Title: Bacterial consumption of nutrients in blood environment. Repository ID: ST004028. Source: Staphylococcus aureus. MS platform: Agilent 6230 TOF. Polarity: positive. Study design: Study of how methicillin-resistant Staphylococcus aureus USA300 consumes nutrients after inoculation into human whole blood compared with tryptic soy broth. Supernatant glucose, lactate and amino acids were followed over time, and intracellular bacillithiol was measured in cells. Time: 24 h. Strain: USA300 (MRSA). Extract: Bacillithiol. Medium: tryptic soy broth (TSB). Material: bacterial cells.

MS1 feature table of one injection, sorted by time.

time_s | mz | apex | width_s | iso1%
506 | 521.177 | 1.2e4 | 37 | -
506 | 168.103 | 1.0e4 | 106 | -
506 | 69.045 | 9.3e3 | 50 | -
506 | 341.268 | 9.0e3 | 46 | -
506 | 267.153 | 6.5e3 | 21 | -
506 | 397.218 | 5.8e3 | 5 | -
507 | 302.122 | 3.9e4 | 74 | 19
507 | 166.091 | 2.1e4 | 57 | -
507 | 767.158 | 2.0e4 | 92 | 40
507 | 99.041 | 7.3e3 | 57 | -
507 | 87.056 | 7.2e3 | 49 | -
508 | 150.130 | 4.2e4 | 56 | -
508 | 319.138 | 2.9e4 | 91 | -
508 | 85.079 | 1.8e4 | 42 | -
508 | 147.105 | 1.6e4 | 36 | -
508 | 385.299 | 1.4e4 | 166 | -
508 | 499.196 | 1.3e4 | 36 | -
508 | 254.118 | 1.1e4 | 27 | -
508 | 247.096 | 9.4e3 | 50 | -
508 | 346.050 | 8.3e3 | 12 | -
508 | 99.092 | 8.2e3 | 53 | -
509 | 312.238 | 1.6e4 | 50 | 23
509 | 75.047 | 1.5e4 | 44 | -
509 | 188.206 | 8.7e3 | 67 | -
509 | 447.170 | 8.7e3 | 7 | -
509 | 114.093 | 7.9e3 | 51 | -
510 | 102.091 | 4.3e4 | 166 | 9
510 | 210.122 | 8.5e3 | 23 | -
510 | 61.030 | 6.3e3 | 34 | -
511 | 88.076 | 3.6e4 | 74 | -
511 | 553.376 | 1.6e4 | 28 | 40
511 | 713.094 | 1.4e4 | 93 | -
511 | 144.985 | 1.1e4 | 54 | -
511 | 262.103 | 8.8e3 | 30 | -
511 | 265.185 | 6.9e3 | 72 | -
511 | 329.287 | 6.6e3 | 10 | -
511 | 368.035 | 5.9e3 | 9 | -
512 | 183.085 | 3.9e4 | 35 | -
512 | 211.113 | 1.1e4 | 15 | -
512 | 233.094 | 5.8e3 | 21 | -
513 | 370.229 | 6.8e3 | 82 | -
513 | 367.041 | 6.7e3 | 25 | -
513 | 227.088 | 5.8e3 | 16 | -
514 | 241.117 | 1.5e4 | 46 | -
514 | 133.134 | 8.8e3 | 23 | -
514 | 242.933 | 8.2e3 | 27 | -
514 | 282.286 | 7.2e3 | 73 | -
514 | 266.164 | 7.0e3 | 130 | -
516 | 132.140 | 4.2e4 | 42 | -
516 | 405.116 | 2.8e4 | 25 | -
516 | 422.311 | 1.4e4 | 25 | -
516 | 701.413 | 1.2e4 | 28 | 49
516 | 96.924 | 1.2e4 | 24 | -
516 | 497.252 | 1.0e4 | 24 | -
516 | 206.071 | 5.8e3 | 6 | -
517 | 128.109 | 1.4e4 | 42 | -
517 | 174.943 | 1.1e4 | 25 | -
517 | 839.299 | 9.1e3 | 23 | -
517 | 170.154 | 6.6e3 | 12 | -
517 | 680.481 | 6.1e3 | 122 | -
518 | 217.103 | 1.4e4 | 11 | -
518 | 487.360 | 9.1e3 | 23 | -
518 | 577.210 | 9.0e3 | 30 | -
518 | 509.823 | 8.2e3 | 11 | -
518 | 473.125 | 6.9e3 | 11 | -
518 | 479.161 | 6.8e3 | 11 | -
518 | 421.234 | 6.6e3 | 19 | -
518 | 465.336 | 5.8e3 | 14 | -
519 | 299.053 | 4.0e4 | 23 | 13
519 | 509.327 | 1.4e4 | 17 | 54
519 | 57.021 | 8.6e3 | 37 | -
519 | 459.315 | 7.7e3 | 14 | -
519 | 409.191 | 6.3e3 | 34 | -
519 | 479.176 | 6.1e3 | 10 | -
519 | 458.389 | 5.8e3 | 25 | -
520 | 235.054 | 2.1e4 | 13 | -
520 | 219.079 | 1.9e4 | 11 | -
520 | 413.219 | 1.3e4 | 9 | -
520 | 283.123 | 9.8e3 | 6 | -
520 | 457.184 | 8.3e3 | 14 | -
520 | 517.818 | 7.9e3 | 14 | -
520 | 495.136 | 6.1e3 | 9 | -
521 | 464.336 | 2.5e4 | 11 | 53
521 | 235.043 | 2.4e4 | 11 | -
521 | 242.052 | 2.1e4 | 14 | -
521 | 219.069 | 1.9e4 | 11 | -
521 | 166.083 | 1.8e4 | 19 | -
521 | 435.198 | 1.6e4 | 19 | -
521 | 509.321 | 1.6e4 | 18 | -
521 | 128.100 | 1.5e4 | 27 | -
521 | 413.207 | 1.2e4 | 11 | -
521 | 905.679 | 7.1e3 | 14 | 67
521 | 473.336 | 6.5e3 | 18 | -
521 | 525.278 | 5.8e3 | 9 | -
522 | 464.344 | 2.8e4 | 14 | 47
522 | 242.062 | 2.1e4 | 21 | -
522 | 472.332 | 9.0e3 | 9 | 62
522 | 269.111 | 8.3e3 | 80 | -
522 | 525.286 | 6.6e3 | 11 | -
522 | 92.072 | 6.4e3 | 49 | -
523 | 491.301 | 3.3e4 | 17 | 59
523 | 517.302 | 1.6e4 | 8 | 41
523 | 215.060 | 1.4e4 | 17 | -
523 | 451.178 | 1.3e4 | 19 | -
523 | 553.368 | 1.2e4 | 12 | 41
523 | 499.190 | 1.1e4 | 24 | -
523 | 472.322 | 9.3e3 | 16 | 55
523 | 559.130 | 7.7e3 | 34 | -
523 | 61.023 | 6.2e3 | 21 | -
523 | 170.148 | 5.9e3 | 19 | -
524 | 575.495 | 1.8e4 | 28 | 40
524 | 484.825 | 1.0e4 | 14 | -
524 | 388.105 | 7.1e3 | 22 | -
524 | 480.160 | 5.9e3 | 13 | -
525 | 491.310 | 3.4e4 | 13 | 60
525 | 236.051 | 2.3e4 | 11 | -
525 | 220.076 | 1.9e4 | 13 | -
525 | 225.130 | 1.9e4 | 17 | -
525 | 436.197 | 1.7e4 | 8 | -
525 | 120.107 | 1.7e4 | 32 | -
525 | 458.179 | 1.2e4 | 13 | -
525 | 401.132 | 1.1e4 | 20 | -
525 | 506.197 | 9.2e3 | 24 | -
525 | 144.109 | 7.7e3 | 17 | -
525 | 395.176 | 7.4e3 | 11 | -
525 | 601.252 | 6.3e3 | 21 | -
526 | 414.204 | 3.1e4 | 15 | 27
526 | 387.092 | 3.0e4 | 20 | -
526 | 159.071 | 2.9e4 | 16 | -
526 | 236.039 | 2.5e4 | 12 | -
526 | 238.115 | 2.1e4 | 18 | -
526 | 220.065 | 1.8e4 | 14 | -
526 | 225.119 | 1.8e4 | 17 | -
526 | 242.136 | 1.7e4 | 14 | -
526 | 436.188 | 1.6e4 | 15 | -
526 | 492.302 | 1.3e4 | 9 | -
526 | 351.198 | 9.9e3 | 10 | -
526 | 270.088 | 9.3e3 | 16 | -
526 | 474.142 | 9.0e3 | 15 | -
526 | 496.123 | 8.7e3 | 15 | -
526 | 216.056 | 8.6e3 | 11 | -
526 | 373.184 | 8.4e3 | 10 | -
526 | 143.111 | 8.3e3 | 27 | -
526 | 437.208 | 8.0e3 | 9 | -
526 | 395.168 | 7.4e3 | 10 | -
526 | 391.081 | 7.4e3 | 20 | -
526 | 252.013 | 7.3e3 | 13 | -
526 | 406.112 | 6.1e3 | 12 | -
527 | 414.214 | 3.1e4 | 10 | -
527 | 159.083 | 2.8e4 | 10 | -
527 | 387.101 | 2.8e4 | 23 | -
527 | 242.147 | 1.8e4 | 14 | -
527 | 246.213 | 1.3e4 | 57 | -
527 | 351.208 | 1.0e4 | 8 | -
527 | 474.152 | 9.7e3 | 10 | -
527 | 270.099 | 9.5e3 | 22 | -
527 | 459.320 | 9.4e3 | 6 | -
527 | 82.992 | 8.7e3 | 16 | -
527 | 496.133 | 8.7e3 | 11 | -
527 | 437.216 | 8.6e3 | 22 | -
527 | 252.025 | 8.4e3 | 8 | -
527 | 373.194 | 8.1e3 | 8 | -
527 | 116.117 | 7.8e3 | 9 | -
527 | 523.203 | 6.8e3 | 30 | -
527 | 406.121 | 6.4e3 | 26 | -
527 | 391.092 | 6.1e3 | 8 | -
528 | 254.102 | 4.5e4 | 8 | -
528 | 238.126 | 2.2e4 | 16 | -
528 | 103.134 | 1.5e4 | 11 | -
528 | 477.214 | 1.4e4 | 34 | -
528 | 451.188 | 1.3e4 | 24 | -
528 | 133.089 | 1.3e4 | 46 | -
528 | 216.143 | 1.1e4 | 8 | -
528 | 137.952 | 7.4e3 | 23 | -
529 | 254.089 | 4.7e4 | 8 | -
529 | 183.076 | 3.9e4 | 25 | -
529 | 505.184 | 3.1e4 | 20 | 30
529 | 75.038 | 1.3e4 | 27 | -
529 | 246.204 | 1.2e4 | 23 | -
529 | 216.132 | 1.2e4 | 13 | -
529 | 133.081 | 1.2e4 | 27 | -
529 | 144.976 | 1.1e4 | 27 | -
529 | 168.096 | 8.7e3 | 24 | -
529 | 388.095 | 7.0e3 | 19 | -
529 | 188.197 | 7.0e3 | 27 | -
529 | 469.187 | 6.9e3 | 25 | -
529 | 409.183 | 6.3e3 | 27 | -
529 | 189.050 | 6.2e3 | 22 | -
529 | 116.110 | 6.2e3 | 22 | -
531 | 240.107 | 2.4e4 | 27 | -
531 | 221.032 | 2.1e4 | 27 | -
531 | 283.071 | 1.4e4 | 11 | -
531 | 278.065 | 1.3e4 | 27 | -
531 | 165.106 | 1.1e4 | 10 | -
531 | 89.054 | 1.1e4 | 27 | -
531 | 267.087 | 9.2e3 | 12 | -
531 | 537.145 | 8.1e3 | 27 | -
531 | 133.122 | 7.9e3 | 12 | -
531 | 265.177 | 7.8e3 | 22 | -
531 | 195.112 | 7.4e3 | 14 | -
